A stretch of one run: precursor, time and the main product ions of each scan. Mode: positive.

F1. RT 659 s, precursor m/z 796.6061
strong (>30%): 124.994 184.072 796.604
medium (5-30%): 117.079 162.948 185.091 355.172 428.702 492.529 577.508 640.531 718.841 725.474 738.511 740.507 760.576 764.472 776.312 780.547 782.547 784.574 786.601

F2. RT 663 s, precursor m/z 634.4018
strong (>30%): 634.409
medium (5-30%): 124.999 308.297 618.457
weak (<5%): 95.048 98.999 104.109 109.145 121.053 129.049 184.070 184.129 189.849 394.034 493.375 495.398 496.336 503.168 510.597 631.519 632.398 632.606

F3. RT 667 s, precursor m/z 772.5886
strong (>30%): 772.582
medium (5-30%): 104.103 125.000 184.075 756.513
weak (<5%): 109.094 143.006 315.098 359.153 385.258 389.115 395.334 504.498 597.444 603.048 605.525 631.574 744.492 757.558 759.564 766.957 767.507

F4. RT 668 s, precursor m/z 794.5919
strong (>30%): 124.998 794.597
medium (5-30%): 98.984 104.105 115.045 146.979 184.080 441.256 445.281 560.153 630.416 652.535 653.567 654.552 738.479 739.484 760.561 781.595 782.571 786.593 787.612 790.658

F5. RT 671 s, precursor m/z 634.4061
strong (>30%): 634.414
medium (5-30%): 109.098 124.992 268.288 305.145 354.126 419.397 432.189 448.474 456.324 462.353 494.408 495.416 539.393 572.513 596.445 618.589 619.377
weak (<5%): 299.198 308.290 321.158 632.446

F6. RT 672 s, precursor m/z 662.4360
strong (>30%): 660.415 662.443
medium (5-30%): 104.104 125.099 328.073 459.260 510.482 601.326 644.412
weak (<5%): 378.164 383.318 396.261 442.287 521.429 531.252 567.459 583.616 642.158 647.421 658.758 659.453 660.757

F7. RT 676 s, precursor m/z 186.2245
strong (>30%): 130.158
medium (5-30%): 131.170 179.628

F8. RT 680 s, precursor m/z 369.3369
strong (>30%): 95.090 105.059 106.077 107.075 109.133 110.102 119.083 263.223 287.293 299.261 318.273 335.235
medium (5-30%): 92.047 108.094 123.120 131.127 135.113 147.127 259.239 281.248 282.987 352.958

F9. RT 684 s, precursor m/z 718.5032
strong (>30%): 718.499
medium (5-30%): 124.997 184.070 716.480
weak (<5%): 104.108 105.111 126.011 369.134 369.332 503.290 541.112 577.509 580.543 632.084 633.409 673.608 685.639 699.450 700.487 701.443 715.477 716.660

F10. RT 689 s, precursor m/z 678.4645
strong (>30%): 678.472
medium (5-30%): 104.109 124.999 184.078 659.412 676.463
weak (<5%): 86.096 98.984 100.984 184.203 360.138 412.211 468.351 585.574 586.392 617.762 631.409 660.440 661.428 662.457 663.424 675.471

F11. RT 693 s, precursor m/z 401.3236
strong (>30%): 95.077 100.105 105.076 109.098 277.198 279.235 295.219 296.214 348.290
medium (5-30%): 93.064 277.320 281.208 281.291 301.292 357.265 364.411 366.334 367.353 381.301 385.347 386.368 399.297

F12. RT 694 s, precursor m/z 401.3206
strong (>30%): 95.101 105.068 109.104 277.232 281.246 295.229 347.297 356.211 385.344
medium (5-30%): 99.093 100.111 153.111 165.131 259.171 278.222 284.291 287.208 296.215 355.188 366.320 371.264 383.332

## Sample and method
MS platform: micrOTOF-Q II
Sample: run type: blank
Study: Study on the metabolomics and lipidomics approach of cells infected by SARS-CoV-2 virus
Accession: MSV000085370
